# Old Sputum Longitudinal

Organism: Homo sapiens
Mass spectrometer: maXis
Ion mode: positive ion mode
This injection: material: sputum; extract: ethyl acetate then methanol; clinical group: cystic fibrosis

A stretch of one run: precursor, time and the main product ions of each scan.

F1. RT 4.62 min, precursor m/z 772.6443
**above 50% of base peak** 184.0656
**10-50%** 143.1163 / 185.0689 / 194.9950 / 301.1089 / 341.2997 / 368.1888 / 412.7083 / 767.6576 / 770.5945

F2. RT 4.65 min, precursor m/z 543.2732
**above 50% of base peak** 437.1942 / 438.1964
**10-50%** 120.0769 / 131.1617 / 172.1416 / 195.1033 / 227.1848 / 345.8430 / 439.2016 / 445.2641

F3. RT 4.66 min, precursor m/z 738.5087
**above 50% of base peak** 437.1898
**10-50%** 184.0689 / 215.1406 / 245.1319 / 326.1719 / 342.2008 / 438.1966 / 481.7599 / 593.3052 / 664.8430

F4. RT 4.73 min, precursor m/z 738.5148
**above 50% of base peak** 437.1917
**10-50%** 146.1934 / 325.0710 / 327.2268 / 438.1887 / 450.6961 / 453.1801 / 455.7618 / 602.2988 / 734.6060

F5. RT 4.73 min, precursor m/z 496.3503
**above 50% of base peak** 184.0667
**10-50%** 74.9970 / 120.0725 / 166.0873 / 217.0796 / 296.2536 / 349.7198 / 383.0912 / 409.6660 / 437.1925

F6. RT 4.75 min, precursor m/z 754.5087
**above 50% of base peak** 340.2801 / 437.1932
**10-50%** 119.0781 / 341.2779 / 349.0726 / 415.0309 / 438.1913 / 527.9291 / 632.2408 / 722.7197

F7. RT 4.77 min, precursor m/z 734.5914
**above 50% of base peak** 184.0693 / 437.1941
**10-50%** 89.1014 / 120.0747 / 159.0911 / 173.0459 / 179.0194 / 185.0761 / 438.2017 / 719.0667

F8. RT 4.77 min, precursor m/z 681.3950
**above 50% of base peak** 437.1943
**10-50%** 217.1090 / 217.1413 / 239.1936 / 298.6970 / 362.1626 / 475.2231 / 542.3209 / 580.2401 / 607.1868

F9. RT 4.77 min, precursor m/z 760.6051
**above 50% of base peak** 184.0668 / 437.1898
**10-50%** 120.0573 / 294.1856 / 337.2807 / 370.1803 / 375.2157 / 409.2153 / 438.1976 / 465.2572

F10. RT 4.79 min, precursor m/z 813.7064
**above 50% of base peak** 184.0691
**10-50%** 136.0717 / 208.9985 / 245.0759 / 354.7012 / 437.1910 / 437.2178 / 466.2407 / 590.1161 / 706.5262

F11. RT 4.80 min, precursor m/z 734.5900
**above 50% of base peak** 184.0687 / 437.1917
**10-50%** 89.0038 / 128.0788 / 230.0789 / 235.1035 / 496.8813 / 608.2417 / 628.3608 / 629.3328

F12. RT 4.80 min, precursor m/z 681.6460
**above 50% of base peak** 437.1891
**10-50%** 129.0421 / 189.1140 / 205.0908 / 245.1291 / 388.6726 / 450.9374 / 617.9611 / 640.3418 / 655.3000
